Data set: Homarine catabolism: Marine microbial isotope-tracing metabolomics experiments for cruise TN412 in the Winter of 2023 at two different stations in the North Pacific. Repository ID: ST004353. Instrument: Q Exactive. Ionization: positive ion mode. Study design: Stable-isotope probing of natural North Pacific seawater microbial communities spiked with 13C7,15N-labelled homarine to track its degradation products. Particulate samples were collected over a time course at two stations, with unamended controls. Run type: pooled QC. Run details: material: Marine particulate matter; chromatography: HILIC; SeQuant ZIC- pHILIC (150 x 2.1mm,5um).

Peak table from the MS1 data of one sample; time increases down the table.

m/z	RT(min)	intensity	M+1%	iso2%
129.061	0.27	4.6e4	-	-
362.093	0.29	1.5e5	-	-
407.151	0.29	7.6e4	-	-
215.088	0.29	6.8e4	-	-
270.894	0.29	6.0e4	-	-
122.097	0.34	5.6e4	-	-
123.991	0.34	4.6e4	-	-
82.066	0.35	6.1e4	-	-
363.088	0.37	2.0e5	-	-
358.234	0.37	6.7e4	-	-
104.009	0.37	6.0e4	-	-
791.793	0.39	1.2e5	-	-
136.022	0.39	9.0e4	-	-
129.031	0.39	7.5e4	-	-
286.213	0.39	6.3e4	-	-
130.159	0.40	1.1e5	-	-
739.813	0.40	6.5e4	-	-
695.850	0.40	6.3e4	-	-
686.331	0.40	5.0e4	-	-
112.087	0.42	1.6e5	-	-
169.980	0.42	1.5e5	-	-
105.043	0.42	9.2e4	-	-
107.967	0.42	7.1e4	-	-
528.888	0.42	7.1e4	-	-
488.870	0.43	6.9e4	-	-
210.058	0.43	6.1e4	-	-
335.979	0.43	4.0e4	-	-
362.023	0.45	1.0e5	-	-
382.905	0.45	5.8e4	-	-
113.118	0.46	6.9e4	-	-
258.054	0.46	6.1e4	-	-
376.849	0.46	4.5e4	-	-
358.904	0.46	3.5e4	-	-
91.030	0.48	1.0e5	-	-
128.107	0.48	7.3e4	-	-
550.870	0.48	5.7e4	-	-
656.833	0.48	5.6e4	-	-
125.108	0.49	6.2e4	-	-
215.077	0.49	5.0e4	-	-
506.879	0.49	4.2e4	-	-
95.061	0.51	1.4e5	-	-
707.811	0.51	7.1e4	-	-
125.082	0.51	5.8e4	-	-
256.263	0.51	3.9e4	-	-
435.182	0.53	8.0e4	-	-
402.016	0.53	7.5e4	-	-
297.041	0.53	4.9e4	-	-
213.931	0.53	4.9e4	-	-
147.959	0.53	4.8e4	-	-
66.035	0.53	4.6e4	-	-
230.248	0.53	4.5e4	-	-
129.031	0.54	7.2e4	-	-
316.188	0.54	6.3e4	-	-
112.175	0.54	5.5e4	-	-
425.859	0.54	5.5e4	-	-
215.088	0.54	4.8e4	-	-
157.170	0.56	4.5e4	-	-
188.027	0.57	4.3e4	-	-
112.050	0.57	4.2e4	-	-
106.972	0.59	5.3e4	-	-
166.098	0.59	4.3e4	-	-
436.342	0.60	5.9e4	-	-
95.050	0.60	5.4e4	-	-
111.805	0.60	5.2e4	-	-
112.421	0.62	4.1e4	-	-
215.164	0.63	3.8e4	-	-
96.045	0.63	3.0e4	-	-
270.894	0.63	3.0e4	-	-
131.118	0.65	6.3e4	-	-
73.065	0.66	4.9e4	-	-
400.916	0.68	7.3e4	-	-
235.081	0.70	4.7e4	-	-
484.899	0.70	4.5e4	-	-
84.056	0.70	3.3e4	-	-
65.027	0.70	3.3e4	-	-
149.117	0.73	3.4e4	-	-
77.039	0.73	3.4e4	-	-
68.050	0.74	4.2e4	-	-
212.074	0.76	5.5e4	-	-
228.196	0.76	4.6e4	-	-
251.991	0.78	4.6e4	-	-
217.089	0.79	3.6e4	-	-
142.939	0.81	4.2e4	-	-
122.097	0.81	3.9e4	-	-
106.066	0.82	4.6e4	-	-
212.033	0.84	1.7e5	-	-
334.944	0.84	1.1e5	-	-
88.113	0.84	1.1e5	-	-
112.175	0.84	5.3e4	-	-
112.062	0.84	3.4e4	-	-
109.076	0.84	3.3e4	-	-
82.066	0.85	4.4e4	-	-
199.181	0.85	3.4e4	-	-
98.072	0.87	2.5e5	-	-
112.087	0.87	2.0e5	-	-
95.061	0.87	1.6e5	-	-
97.077	0.87	1.2e5	-	-
110.072	0.87	1.2e5	-	-
93.041	0.87	7.5e4	-	-
122.071	0.87	4.2e4	-	-
112.051	0.87	3.9e4	-	-
549.867	0.87	3.0e4	-	-
215.077	0.88	5.0e4	-	-
112.025	0.88	3.5e4	-	-
294.952	0.90	2.2e5	-	-
428.276	0.90	1.5e5	-	-
506.881	0.90	4.7e4	-	-
96.045	0.90	3.8e4	-	-
252.025	0.91	7.4e4	-	-
97.089	0.91	4.5e4	-	-
365.104	0.91	3.5e4	-	-
381.878	0.91	3.3e4	-	-
473.198	0.93	1.8e5	-	-
126.092	0.93	4.8e4	-	-
142.939	0.93	3.8e4	-	-
310.061	0.95	4.8e4	-	-
186.912	0.95	4.2e4	-	-
124.043	0.95	3.1e4	-	-
186.944	0.96	4.7e4	-	-
429.279	0.96	3.4e4	-	-
159.065	0.96	3.0e4	-	-
149.117	0.99	3.2e4	-	-
184.181	1.02	3.4e4	-	-
75.056	1.06	1.1e5	-	-
144.928	1.07	6.5e4	-	-
685.830	1.07	4.1e4	-	-
66.035	1.07	3.7e4	-	-
101.108	1.07	3.5e4	-	-
104.071	1.09	2.7e5	-	-
343.296	1.09	3.0e4	-	-
166.975	1.10	8.9e4	-	-
97.089	1.10	4.4e4	-	-
340.268	1.12	6.7e4	-	-
284.295	1.12	3.5e4	-	-
199.181	1.13	3.5e4	-	-
77.039	1.13	3.4e4	-	-
384.403	1.15	6.9e4	-	-
93.070	1.16	1.5e5	-	-
212.074	1.16	4.6e4	-	-
429.279	1.16	3.5e4	-	-
492.324	1.16	3.2e4	-	-
112.050	1.18	6.1e4	-	-
140.082	1.18	4.2e4	-	-
106.972	1.18	3.7e4	-	-
153.139	1.20	3.2e4	-	-
94.046	1.21	9.5e4	-	-
240.142	1.21	5.3e4	-	-
407.151	1.21	3.4e4	-	-
420.146	1.21	3.4e4	-	-
112.200	1.21	3.3e4	-	-
573.252	1.23	6.1e4	-	-
338.056	1.23	3.0e4	-	-
117.066	1.24	3.9e4	-	-
213.094	1.24	3.1e4	-	-
112.175	1.26	6.4e4	-	-
335.978	1.26	5.3e4	-	-
596.328	1.26	5.0e4	-	-
122.071	1.26	3.5e4	-	-
355.935	1.26	2.9e4	-	-
293.191	1.28	1.0e5	50	-
485.359	1.28	9.2e4	-	-
112.051	1.28	4.1e4	-	-
112.062	1.29	4.7e4	-	-
522.294	1.29	4.5e4	-	-
125.090	1.29	3.1e4	-	-
336.326	1.29	3.0e4	-	-
265.196	1.31	4.1e4	-	-
500.380	1.31	3.3e4	-	-
313.996	1.32	5.6e4	-	-
460.270	1.34	2.2e5	33	-
85.077	1.34	9.7e4	-	-
415.212	1.34	8.0e4	-	-
103.087	1.34	5.8e4	-	-
408.223	1.34	4.8e4	-	-
292.014	1.34	4.2e4	-	-
112.025	1.34	3.0e4	-	-
442.338	1.35	7.0e4	-	-
464.252	1.35	4.5e4	-	-
135.102	1.35	4.2e4	-	-
89.072	1.35	3.6e4	-	-
193.134	1.37	3.6e4	-	-
340.285	1.38	4.4e4	-	-
486.362	1.38	3.9e4	-	-
359.221	1.38	3.6e4	-	-
294.206	1.38	3.4e4	-	-
372.275	1.40	1.5e5	25	-
392.192	1.40	1.4e5	25	-
384.296	1.40	1.3e5	-	-
301.216	1.40	1.1e5	26	-
325.126	1.40	9.8e4	-	-
371.299	1.40	7.9e4	-	-
326.241	1.40	5.5e4	-	-
316.285	1.40	5.3e4	-	-
337.257	1.40	4.9e4	-	-
267.123	1.40	4.4e4	-	-
303.232	1.40	4.2e4	-	-
280.191	1.40	3.7e4	-	-
343.296	1.40	3.2e4	-	-
354.285	1.41	9.9e4	-	-
445.234	1.41	8.8e4	-	-
362.269	1.41	7.1e4	-	-
364.285	1.41	5.8e4	-	-
277.216	1.41	5.3e4	-	-
295.227	1.41	5.1e4	-	-
367.269	1.41	4.7e4	-	-
92.058	1.41	3.6e4	-	-
338.269	1.43	9.0e4	-	-
340.248	1.43	5.8e4	-	-
295.190	1.43	4.9e4	-	-
409.162	1.43	4.7e4	-	-
390.228	1.43	3.6e4	-	-
122.097	1.43	3.6e4	-	-
318.301	1.43	3.3e4	-	-
112.200	1.43	3.1e4	-	-
333.206	1.45	2.6e5	24	-
269.211	1.45	2.4e5	16	-
325.238	1.45	2.1e5	-	-
267.196	1.45	1.6e5	21	-
336.254	1.45	1.4e5	-	-
406.295	1.45	9.2e4	-	-
326.254	1.45	8.4e4	-	-
297.206	1.45	7.6e4	-	-
586.307	1.45	7.2e4	-	-
382.296	1.45	7.2e4	-	-
358.296	1.45	6.6e4	-	-
335.222	1.45	6.5e4	-	-
364.197	1.45	6.5e4	-	-
279.196	1.45	6.3e4	-	-
324.238	1.45	6.2e4	-	-
334.238	1.45	6.2e4	-	-
416.228	1.45	4.4e4	-	-
372.302	1.45	3.5e4	-	-
355.267	1.45	3.1e4	-	-
251.201	1.46	2.6e5	16	-
370.296	1.46	2.2e5	-	-
317.211	1.46	2.1e5	-	-
275.201	1.46	2.1e5	20	-
312.253	1.46	1.9e5	26	-
273.185	1.46	1.8e5	20	-
310.238	1.46	1.6e5	23	-
265.180	1.46	1.6e5	19	-
291.195	1.46	1.2e5	-	-
307.227	1.46	1.1e5	32	-
344.243	1.46	1.0e5	-	-
289.180	1.46	1.0e5	-	-
149.096	1.46	4.7e4	-	-
212.074	1.46	4.7e4	-	-
117.070	1.46	4.6e4	-	-
383.218	1.46	4.2e4	-	-
226.905	1.46	3.7e4	-	-
309.227	1.48	1.9e5	-	-
348.202	1.48	1.7e5	-	-
352.248	1.48	1.7e5	29	-
384.311	1.48	1.7e5	25	-
342.264	1.48	8.7e4	-	-
277.180	1.48	8.6e4	-	-
313.177	1.48	8.2e4	-	-
355.188	1.48	7.8e4	-	-
331.209	1.48	7.3e4	-	-
319.227	1.48	5.8e4	-	-
177.128	1.48	5.0e4	-	-
422.290	1.48	4.8e4	-	-
112.051	1.48	4.2e4	-	-
159.065	1.48	3.4e4	-	-
239.128	1.48	3.0e4	-	-
321.243	1.49	1.8e5	20	-
331.191	1.49	1.7e5	18	-
249.185	1.49	1.7e5	20	-
308.222	1.49	1.7e5	-	-
309.206	1.49	9.5e4	-	-
388.184	1.49	9.0e4	-	-
245.154	1.49	8.6e4	-	-
249.149	1.49	6.1e4	-	-
332.280	1.49	6.0e4	-	-
379.186	1.49	5.6e4	-	-
380.243	1.49	4.5e4	-	-
436.270	1.49	4.3e4	-	-
133.101	1.49	4.1e4	-	-
325.217	1.49	3.9e4	-	-
285.147	1.49	3.6e4	-	-
177.055	1.49	3.5e4	-	-
152.047	1.49	3.4e4	-	-
420.223	1.49	3.3e4	-	-
297.041	1.49	3.2e4	-	-
112.025	1.49	2.9e4	-	-
299.201	1.51	1.9e5	-	-
357.204	1.51	1.3e5	-	-
354.264	1.51	1.2e5	-	-
376.248	1.51	8.1e4	-	-
112.175	1.51	7.1e4	-	-
258.054	1.51	5.7e4	-	-
296.243	1.51	5.4e4	-	-
395.262	1.51	5.4e4	-	-
366.227	1.51	5.0e4	-	-
191.128	1.51	4.6e4	-	-
421.258	1.51	4.5e4	-	-
323.222	1.51	4.2e4	-	-
366.264	1.51	3.4e4	-	-
112.049	1.51	3.1e4	-	-
264.168	1.52	6.4e4	-	-
287.163	1.52	6.1e4	-	-
364.212	1.52	5.0e4	-	-
356.243	1.52	3.8e4	-	-
538.286	1.52	3.3e4	-	-
329.174	1.54	6.5e4	-	-
191.164	1.54	4.9e4	-	-
255.159	1.54	4.3e4	-	-
360.253	1.54	3.7e4	-	-
312.217	1.54	3.6e4	-	-
145.101	1.54	3.6e4	-	-
109.065	1.54	2.9e4	-	-
98.985	1.55	2.7e5	-	-
394.259	1.55	1.9e5	-	-
330.264	1.55	1.2e5	-	-
158.154	1.55	1.1e5	-	-
337.238	1.55	1.1e5	-	-
307.190	1.55	8.2e4	-	-
302.233	1.55	7.5e4	-	-
101.060	1.55	6.3e4	-	-
384.238	1.55	6.2e4	-	-
318.215	1.55	5.8e4	-	-
408.239	1.55	5.7e4	-	-
496.276	1.55	5.7e4	-	-
322.186	1.55	5.6e4	-	-
350.233	1.55	5.3e4	-	-
163.075	1.55	4.5e4	-	-
123.117	1.55	4.2e4	-	-
251.164	1.55	3.9e4	-	-
297.170	1.55	3.5e4	-	-
233.112	1.55	3.5e4	-	-
292.227	1.55	3.5e4	-	-
135.117	1.55	3.4e4	-	-
382.223	1.55	3.3e4	-	-
259.148	1.57	2.5e5	12	-
293.211	1.57	1.9e5	21	-
328.248	1.57	1.2e5	-	-
410.203	1.57	1.1e5	-	-
251.185	1.57	9.9e4	-	-
368.243	1.57	9.0e4	-	-
349.201	1.57	8.9e4	-	-
358.259	1.57	8.6e4	-	-
233.091	1.57	8.6e4	-	-
119.086	1.57	7.0e4	-	-
131.086	1.57	6.4e4	-	-
297.185	1.57	4.8e4	-	-
305.174	1.57	4.7e4	-	-
365.196	1.57	4.2e4	-	-
143.086	1.57	3.9e4	-	-
345.169	1.57	3.7e4	-	-
105.045	1.57	3.3e4	-	-
354.227	1.57	3.3e4	-	-
310.186	1.57	3.2e4	-	-
396.261	1.57	3.1e4	-	-
192.139	1.57	3.1e4	-	-
610.866	1.57	3.1e4	-	-
91.055	1.58	2.8e5	-	-
350.218	1.58	2.1e5	20	-
396.275	1.58	1.7e5	25	-
211.110	1.58	1.4e5	-	-
356.280	1.58	1.4e5	29	-
410.254	1.58	1.2e5	27	-
255.074	1.58	9.8e4	-	-
300.217	1.58	9.5e4	-	-
342.228	1.58	8.1e4	-	-
256.167	1.58	7.9e4	-	-
392.243	1.58	7.8e4	-	-
347.185	1.58	6.6e4	-	-
139.112	1.58	6.4e4	-	-
373.199	1.58	6.3e4	-	-
400.306	1.58	6.3e4	-	-
346.223	1.58	6.1e4	-	-
300.203	1.58	5.4e4	-	-
107.086	1.58	4.8e4	-	-
295.154	1.58	4.6e4	-	-
424.306	1.58	4.0e4	-	-
386.254	1.58	3.6e4	-	-
295.066	1.58	3.5e4	-	-
234.134	1.58	3.5e4	-	-
277.144	1.58	3.4e4	-	-
377.230	1.58	3.4e4	-	-
205.123	1.58	3.3e4	-	-
326.232	1.60	1.3e5	-	-
105.070	1.60	9.5e4	-	-
370.208	1.60	8.9e4	-	-
115.076	1.60	6.1e4	-	-
468.244	1.60	5.9e4	-	-
140.011	1.60	4.1e4	-	-
398.239	1.60	3.5e4	-	-
113.060	1.60	3.5e4	-	-
396.223	1.60	3.3e4	-	-
398.217	1.60	3.2e4	-	-
249.170	1.60	3.1e4	-	-
229.107	1.60	2.9e4	-	-
271.115	1.62	1.8e5	-	-
217.107	1.62	9.0e4	-	-
147.081	1.62	5.5e4	-	-
183.117	1.62	3.5e4	-	-
181.122	1.62	3.5e4	-	-
225.149	1.62	3.3e4	-	-
287.149	1.63	9.3e4	-	-
